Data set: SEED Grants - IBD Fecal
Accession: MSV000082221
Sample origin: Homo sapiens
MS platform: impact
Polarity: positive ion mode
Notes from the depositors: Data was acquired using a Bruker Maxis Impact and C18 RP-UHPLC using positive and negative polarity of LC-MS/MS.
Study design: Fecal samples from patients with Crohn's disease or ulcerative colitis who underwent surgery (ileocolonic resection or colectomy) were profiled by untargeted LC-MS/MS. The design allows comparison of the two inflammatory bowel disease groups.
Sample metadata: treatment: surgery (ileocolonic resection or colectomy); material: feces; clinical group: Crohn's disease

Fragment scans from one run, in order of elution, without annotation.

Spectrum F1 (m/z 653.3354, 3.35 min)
653.3351 100

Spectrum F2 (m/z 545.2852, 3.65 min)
89.0611 3
217.1042 4
520.2649 7
520.7692 4
542.2754 32
542.7775 26
543.2867 5
543.7842 4
545.2855 100

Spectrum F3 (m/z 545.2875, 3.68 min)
89.0613 5
133.0814 6
393.1980 4
542.2758 41
542.7748 18
543.2802 20
545.2842 100

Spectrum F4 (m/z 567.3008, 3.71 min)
133.0851 4
349.1771 3
437.2295 3
481.2677 2
542.2747 3
564.2882 34
564.7920 26
565.2950 9
565.7973 4
567.2977 100

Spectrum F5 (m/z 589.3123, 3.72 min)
133.0835 5
437.2295 5
586.0474 5
586.3019 27
586.8050 12
587.2766 5
587.3120 5
587.8113 6
589.3140 100

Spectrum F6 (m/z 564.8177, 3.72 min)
133.0809 87
180.0980 86
393.2090 52
437.2441 59
542.2781 100

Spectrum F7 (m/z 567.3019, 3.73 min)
133.0855 8
155.0696 4
177.1090 3
217.1059 3
437.2346 3
542.7857 3
564.2911 24
564.7921 12
565.2917 9
567.2984 100

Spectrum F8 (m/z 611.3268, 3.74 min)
261.1269 3
305.1569 3
343.1613 4
608.3181 30
608.8167 13
609.3165 10
609.8165 3
611.3246 100

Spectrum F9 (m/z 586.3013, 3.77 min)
89.0582 15
133.0849 15
199.0933 9
243.1174 9
283.1731 8
349.1821 11
393.2050 13
437.2370 8
558.0243 10
586.3043 100

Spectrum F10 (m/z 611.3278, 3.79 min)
133.0845 2
177.1073 3
261.1241 2
393.2104 2
481.2592 2
608.3160 28
608.8186 17
609.3186 9
609.8252 2
611.3252 100

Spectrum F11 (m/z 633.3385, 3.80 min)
89.0592 5
133.0831 7
393.2175 3
630.3330 25
630.8342 26
631.3301 11
633.3387 100

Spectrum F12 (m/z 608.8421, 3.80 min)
87.0450 42
89.0591 65
133.0842 100
177.1097 45
217.1035 32
343.1557 48
349.1841 48
393.2035 29
481.2679 31
586.3000 41

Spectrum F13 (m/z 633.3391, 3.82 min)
89.0602 3
133.0838 6
393.2076 2
481.2559 2
608.8140 2
630.3295 30
630.8278 23
631.3315 7
631.8356 2
633.3374 100

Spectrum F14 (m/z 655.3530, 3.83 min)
89.0602 4
133.0815 9
261.1300 4
652.3438 24
652.8475 20
653.3484 11
653.8421 9
655.3514 100

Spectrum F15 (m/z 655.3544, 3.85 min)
89.0578 2
133.0845 6
305.1541 2
481.2564 2
630.3272 2
652.3415 36
652.8478 18
653.3448 10
653.8418 3
655.3505 100

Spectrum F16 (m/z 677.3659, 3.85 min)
133.0848 5
305.1593 3
349.1865 4
393.2082 4
437.2354 4
481.2621 4
674.3549 19
674.8557 15
675.3722 10
677.3632 100

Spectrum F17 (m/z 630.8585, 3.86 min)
89.0589 72
110.0741 28
133.0842 100
137.0615 31
177.1101 64
261.1225 29
437.2362 34

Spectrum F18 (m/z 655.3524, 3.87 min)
89.0598 4
133.0835 5
177.1075 1
393.1996 2
437.2380 2
481.2594 3
652.3404 25
652.8432 12
653.3430 9
655.3507 100

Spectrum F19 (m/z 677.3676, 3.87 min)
89.0589 5
133.0809 4
177.1101 4
437.2339 3
481.2584 4
674.3585 29
674.8586 19
675.3607 8
677.3650 100

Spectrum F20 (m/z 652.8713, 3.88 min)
87.0440 49
89.0572 69
133.0809 100
153.0510 43
177.1063 63
437.2290 87
622.0413 48

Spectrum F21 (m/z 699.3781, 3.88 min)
133.0825 5
481.2549 5
696.3702 22
696.8687 18
697.3749 6
699.3796 100

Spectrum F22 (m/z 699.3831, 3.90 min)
133.0827 4
481.2630 5
644.0155 5
696.3736 16
696.8682 23
697.3715 10
699.3810 100

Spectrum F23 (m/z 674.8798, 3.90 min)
89.0592 34
133.0833 100
177.1109 46
195.1185 47
261.1255 39
305.1567 43
437.2308 46
481.2578 67

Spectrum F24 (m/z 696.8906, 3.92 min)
89.0589 78
133.0837 100
261.1229 59
437.2330 69
481.2632 83

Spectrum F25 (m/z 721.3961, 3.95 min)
133.0842 11
349.1808 4
718.3855 24
718.8766 13
719.3871 8
721.3934 100

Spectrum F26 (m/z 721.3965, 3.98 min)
89.0593 8
133.0855 8
472.2107 11
473.2093 5
481.2575 5
718.3772 32
718.8874 25
719.3886 13
719.8952 6
721.3878 100

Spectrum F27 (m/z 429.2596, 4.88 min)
133.1017 1
197.1289 2
239.1781 1
317.2293 2
335.2350 4
353.2443 8
354.2464 3
409.2043 3
427.2156 9
429.2597 100

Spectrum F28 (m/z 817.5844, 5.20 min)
245.1501 2
337.2504 4
355.2611 100
356.2648 27
357.2673 4
373.2720 52
374.2755 14

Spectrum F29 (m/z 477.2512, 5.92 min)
395.2235 7
413.2301 12
414.2427 9
431.2456 51
432.2499 19
449.2550 100
450.2592 28
453.2486 5
467.2704 13
468.2661 10

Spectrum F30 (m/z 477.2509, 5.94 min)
413.2372 21
414.2362 10
431.2424 72
432.2489 22
449.2565 100
450.2602 30
467.2661 15
468.2613 5

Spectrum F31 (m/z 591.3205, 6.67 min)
180.0993 38
181.1045 3
299.1377 16
300.1350 3
301.1519 100
302.1561 22
303.1693 21
304.1632 3
466.2359 15
467.2316 3

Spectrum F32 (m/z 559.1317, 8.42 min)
223.0647 4
224.0611 4
287.0023 4
559.1301 100

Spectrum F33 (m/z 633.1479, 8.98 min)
167.0555 3
223.0600 4
224.0626 3
287.0097 3
299.0671 3
301.0572 3
356.0624 3
357.0645 5
633.1485 100

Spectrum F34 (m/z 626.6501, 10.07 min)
190.8986 12
478.0007 5
478.9892 5
541.0072 14
542.0114 7
559.0229 6
622.0239 4
623.0315 100
624.0345 84
625.0391 8

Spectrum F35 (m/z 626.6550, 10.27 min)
190.8964 9
456.9847 7
476.9958 6
477.9941 5
541.0051 16
542.0090 6
559.0154 6
623.0325 100
624.0344 79
625.0349 11

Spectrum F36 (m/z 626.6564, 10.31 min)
190.9004 14
476.9945 6
477.9875 5
541.0095 15
542.0100 6
559.0164 5
560.0273 4
623.0323 100
624.0336 84
625.0413 14

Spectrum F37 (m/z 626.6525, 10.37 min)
190.9001 8
477.9966 4
478.9911 8
541.0104 12
542.0121 9
559.0193 7
622.0240 6
623.0347 100
624.0336 79
625.0352 12

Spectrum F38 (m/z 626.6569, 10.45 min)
190.9010 11
478.9922 6
540.0067 5
541.0073 16
542.0143 6
559.0175 5
622.0283 7
623.0333 100
624.0369 80
625.0319 8
